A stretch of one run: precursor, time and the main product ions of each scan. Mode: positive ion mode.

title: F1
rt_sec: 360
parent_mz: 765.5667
peaks:
  - [707.5393, 67]
  - [624.5042, 999]
  - [623.5023, 105]
  - [338.2773, 61]
  - [337.2737, 61]

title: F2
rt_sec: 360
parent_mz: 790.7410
peaks:
  - [732.5496, 29]
  - [649.5208, 180]
  - [605.5400, 999]
  - [604.5361, 166]
  - [603.5319, 124]
  - [591.5300, 22]
  - [404.3875, 173]
  - [369.3504, 511]
  - [184.0725, 81]

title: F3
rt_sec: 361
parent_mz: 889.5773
peaks:
  - [889.5724, 999]
  - [872.3810, 56]
  - [809.6652, 204]
  - [809.5472, 29]
  - [806.5579, 23]
  - [791.6535, 424]
  - [704.5730, 82]
  - [647.6150, 130]
  - [629.5489, 995]
  - [628.5993, 25]
  - [611.5895, 32]
  - [451.2833, 21]
  - [341.3024, 38]
  - [264.2697, 21]

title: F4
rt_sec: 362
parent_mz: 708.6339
peaks:
  - [706.2833, 90]
  - [579.5225, 55]
  - [186.0770, 371]
  - [185.0750, 591]
  - [184.0724, 999]
  - [124.9998, 84]
  - [86.0981, 33]

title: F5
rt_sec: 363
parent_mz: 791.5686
peaks:
  - [791.5715, 999]
  - [733.5520, 270]
  - [732.5486, 19]
  - [708.5424, 17]
  - [650.5207, 181]
  - [649.5138, 10]
  - [606.5442, 114]
  - [605.5399, 15]
  - [604.5344, 18]
  - [592.5420, 9]
  - [405.3890, 54]
  - [404.3864, 58]
  - [370.3531, 121]
  - [369.3499, 123]
  - [185.0764, 20]
  - [184.0731, 159]

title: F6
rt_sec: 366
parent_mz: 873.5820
peaks:
  - [873.5871, 435]
  - [856.5941, 36]
  - [776.6678, 42]
  - [688.6501, 21]
  - [613.5524, 999]
  - [203.1781, 23]
  - [185.0765, 23]
  - [184.0735, 90]

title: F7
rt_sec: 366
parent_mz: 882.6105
peaks:
  - [882.5986, 409]
  - [865.5746, 158]
  - [605.5478, 999]
  - [523.4684, 27]
  - [184.0717, 30]

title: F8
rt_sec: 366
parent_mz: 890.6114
peaks:
  - [873.5763, 484]
  - [832.5819, 85]
  - [810.6574, 41]
  - [807.5509, 21]
  - [792.6570, 136]
  - [790.6523, 45]
  - [705.5784, 971]
  - [630.6104, 42]
  - [630.5499, 67]
  - [613.5529, 999]
  - [611.5960, 22]

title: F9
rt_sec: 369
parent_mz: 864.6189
peaks:
  - [806.5671, 999]
  - [766.6423, 25]
  - [723.5316, 117]
  - [679.5640, 151]
  - [184.0733, 102]

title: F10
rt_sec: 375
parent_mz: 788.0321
peaks:
  - [603.5277, 999]
  - [184.0739, 71]

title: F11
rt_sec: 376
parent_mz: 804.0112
peaks:
  - [787.5576, 46]
  - [784.5818, 80]
  - [784.5598, 68]
  - [783.5764, 208]
  - [782.5627, 336]
  - [758.5651, 303]
  - [745.5073, 89]
  - [745.4841, 55]
  - [745.4638, 87]
  - [649.5208, 31]
  - [649.4918, 62]
  - [641.6135, 82]
  - [640.6164, 31]
  - [623.6263, 30]
  - [623.6014, 80]
  - [621.4942, 40]
  - [621.4765, 202]
  - [618.5545, 124]
  - [606.5499, 50]
  - [605.5955, 100]
  - [605.5485, 999]
  - [605.5209, 30]
  - [604.5211, 140]
  - [588.5338, 39]
  - [587.5403, 64]
  - [575.4939, 93]
  - [520.3165, 120]
  - [413.2675, 132]
  - [366.3144, 31]
  - [352.2876, 84]
  - [341.3064, 60]
  - [339.2924, 34]
  - [262.2615, 26]
  - [185.0753, 33]
  - [184.0716, 449]
  - [102.0571, 48]

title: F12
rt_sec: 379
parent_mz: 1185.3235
peaks:
  - [1185.3234, 189]
  - [791.5371, 35]
  - [790.5548, 999]
  - [783.5793, 24]
  - [782.5651, 67]
  - [764.5286, 26]
  - [758.5673, 60]
  - [732.5681, 25]
  - [649.5175, 63]
  - [606.5564, 23]
  - [605.5490, 660]
  - [603.5386, 24]

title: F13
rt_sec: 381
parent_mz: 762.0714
peaks:
  - [758.5672, 37]
  - [621.5127, 29]
  - [577.5173, 40]
  - [386.2779, 28]
  - [187.0803, 32]
  - [186.0768, 244]
  - [185.0759, 343]
  - [184.0730, 999]
  - [125.0004, 40]

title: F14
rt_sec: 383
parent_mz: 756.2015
peaks:
  - [754.5502, 39]
  - [754.5229, 42]
  - [753.5877, 67]
  - [738.5834, 999]
  - [736.5640, 39]
  - [732.6036, 25]
  - [732.5566, 64]
  - [731.5875, 29]
  - [697.4704, 26]
  - [615.5140, 24]
  - [594.5483, 52]
  - [576.5302, 302]
  - [560.5414, 32]
  - [558.5211, 275]
  - [546.5166, 35]
  - [262.2530, 113]
  - [185.0764, 37]
  - [184.0719, 595]

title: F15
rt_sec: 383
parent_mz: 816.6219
peaks:
  - [758.5656, 522]
  - [675.5308, 180]
  - [631.5623, 999]
  - [184.0723, 83]

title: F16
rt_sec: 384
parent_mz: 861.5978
peaks:
  - [861.6013, 999]
  - [844.6711, 14]
  - [826.6602, 22]
  - [826.6090, 11]
  - [807.5695, 9]
  - [774.5396, 38]
  - [760.5735, 106]
  - [759.5671, 35]
  - [732.5430, 9]
  - [676.5949, 380]
  - [675.5913, 52]
  - [588.5382, 22]
  - [587.5477, 13]
  - [408.3158, 19]
  - [407.3199, 12]
  - [387.2890, 8]
  - [340.2823, 10]
  - [339.2913, 8]
  - [186.0751, 8]
  - [185.0727, 18]
  - [184.0724, 64]

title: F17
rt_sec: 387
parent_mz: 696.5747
peaks:
  - [696.5712, 999]
  - [653.4481, 89]
  - [581.5266, 30]
  - [573.4783, 37]
  - [516.5233, 17]
  - [516.5115, 42]
  - [504.5181, 6]
  - [282.2921, 32]
  - [264.2677, 117]
  - [250.2506, 70]
  - [187.0760, 21]
  - [186.0788, 31]
  - [185.0766, 26]
  - [184.0723, 35]

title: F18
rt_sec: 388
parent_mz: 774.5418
peaks:
  - [774.5499, 999]
  - [772.0763, 6]
  - [756.5364, 16]
  - [747.5679, 6]
  - [746.5630, 7]
  - [716.5573, 8]
  - [633.5228, 115]
  - [589.5540, 18]
  - [510.2930, 6]
  - [508.2813, 12]
  - [436.2785, 11]
  - [390.2768, 117]
  - [389.3062, 9]
  - [388.2609, 37]
  - [387.2886, 91]
  - [385.2738, 208]
  - [361.2748, 8]
  - [339.2891, 123]
  - [338.3058, 22]
  - [292.3000, 7]
  - [185.0762, 6]
  - [184.0722, 65]

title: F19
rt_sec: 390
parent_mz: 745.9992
peaks:
  - [727.5862, 999]
  - [604.5259, 89]
  - [602.5192, 21]
  - [583.5455, 33]
  - [565.5356, 376]
  - [564.5319, 75]
  - [549.5389, 48]
  - [549.4857, 27]
  - [547.5249, 368]
  - [546.5215, 73]
  - [535.5250, 70]
  - [282.2769, 21]
  - [265.2707, 163]
  - [264.2676, 198]
  - [253.2723, 22]
  - [252.2679, 31]
  - [184.0727, 158]

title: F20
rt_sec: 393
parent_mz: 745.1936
peaks:
  - [727.5887, 999]
  - [726.5845, 295]
  - [604.5286, 56]
  - [603.5235, 36]
  - [583.5490, 38]
  - [565.5374, 332]
  - [564.5309, 202]
  - [549.5422, 35]
  - [548.5351, 22]
  - [547.5268, 293]
  - [546.5216, 161]
  - [535.5278, 51]
  - [534.5216, 29]
  - [265.2710, 80]
  - [264.2679, 191]
  - [252.2696, 30]
  - [184.0732, 50]

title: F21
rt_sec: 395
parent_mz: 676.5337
peaks:
  - [658.5036, 56]
  - [535.5027, 999]
  - [534.4956, 44]
  - [533.4926, 40]
  - [419.2560, 32]
  - [393.2414, 23]
  - [392.2808, 107]
  - [391.2782, 160]
  - [390.2762, 92]
  - [366.2672, 122]
  - [365.2640, 183]
  - [364.2609, 113]
  - [313.2644, 210]
  - [312.2605, 348]
  - [311.2576, 245]
  - [287.2475, 133]
  - [286.2455, 246]
  - [285.2417, 197]
  - [280.2670, 22]

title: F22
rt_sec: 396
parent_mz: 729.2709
peaks:
  - [711.5950, 999]
  - [710.5884, 129]
  - [567.5544, 70]
  - [549.5424, 371]
  - [548.5372, 118]
  - [531.5305, 103]
  - [530.5284, 30]
  - [282.2783, 22]
  - [265.2713, 127]
  - [264.2685, 212]

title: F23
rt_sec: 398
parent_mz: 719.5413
peaks:
  - [717.2787, 40]
  - [604.5319, 33]
  - [578.5215, 381]
  - [577.5164, 33]
  - [185.0766, 204]
  - [184.0738, 999]
  - [125.0000, 34]

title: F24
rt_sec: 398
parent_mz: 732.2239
peaks:
  - [730.2707, 31]
  - [714.5928, 53]
  - [591.5246, 64]
  - [590.5203, 23]
  - [185.0767, 153]
  - [184.0735, 999]
  - [125.0003, 36]

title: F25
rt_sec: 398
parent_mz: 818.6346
peaks:
  - [815.9844, 33]
  - [760.5832, 842]
  - [735.5658, 56]
  - [677.5502, 95]
  - [633.5746, 46]
  - [184.0741, 999]

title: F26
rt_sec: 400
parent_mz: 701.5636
peaks:
  - [699.2955, 38]
  - [683.5186, 88]
  - [560.5104, 635]
  - [559.5061, 51]
  - [435.2696, 67]
  - [434.2662, 57]
  - [391.2797, 592]
  - [390.2761, 537]
  - [389.2611, 32]
  - [388.2614, 37]
  - [363.2466, 38]
  - [362.2442, 50]
  - [340.2918, 95]
  - [339.2887, 93]
  - [338.2769, 26]
  - [337.2737, 22]
  - [314.2763, 56]
  - [313.2733, 57]
  - [312.2609, 919]
  - [311.2578, 999]
  - [306.2870, 22]
  - [305.2839, 23]
  - [293.3029, 41]
  - [292.2991, 42]
  - [237.2208, 23]
  - [135.1160, 21]

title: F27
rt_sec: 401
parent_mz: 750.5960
peaks:
  - [732.5261, 47]
  - [609.5215, 999]
  - [510.2953, 25]
  - [484.2799, 60]
  - [464.3105, 23]
  - [390.2755, 449]
  - [389.3034, 25]
  - [387.2872, 430]
  - [364.2598, 162]
  - [361.2726, 643]
  - [292.2973, 23]
  - [269.2271, 26]
  - [203.1778, 29]
  - [184.0721, 45]

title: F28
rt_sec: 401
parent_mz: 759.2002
peaks:
  - [757.5637, 53]
  - [756.5516, 108]
  - [741.6091, 30]
  - [735.5628, 62]
  - [605.5416, 50]
  - [339.2892, 26]
  - [186.0784, 46]
  - [185.0755, 146]
  - [184.0721, 999]
  - [124.9991, 22]

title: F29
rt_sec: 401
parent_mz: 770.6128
peaks:
  - [770.6038, 744]
  - [763.5910, 118]
  - [762.5880, 298]
  - [761.5854, 332]
  - [760.5792, 178]
  - [752.6000, 999]
  - [629.5397, 56]
  - [608.5605, 41]
  - [590.5485, 361]
  - [574.5505, 42]
  - [572.5386, 340]
  - [560.5389, 55]
  - [262.2522, 176]
  - [250.2511, 25]
  - [185.0755, 23]
  - [184.0727, 131]

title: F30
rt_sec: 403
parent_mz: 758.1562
peaks:
  - [756.5408, 40]
  - [756.2257, 22]
  - [755.5967, 20]
  - [740.6016, 54]
  - [736.5724, 23]
  - [726.5406, 28]
  - [339.2878, 24]
  - [185.0759, 51]
  - [184.0733, 999]
  - [125.0005, 29]

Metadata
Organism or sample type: Mus musculus
Enos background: +/+
Material: sciatic nerve
Health: control
Genotype: db/m
Study: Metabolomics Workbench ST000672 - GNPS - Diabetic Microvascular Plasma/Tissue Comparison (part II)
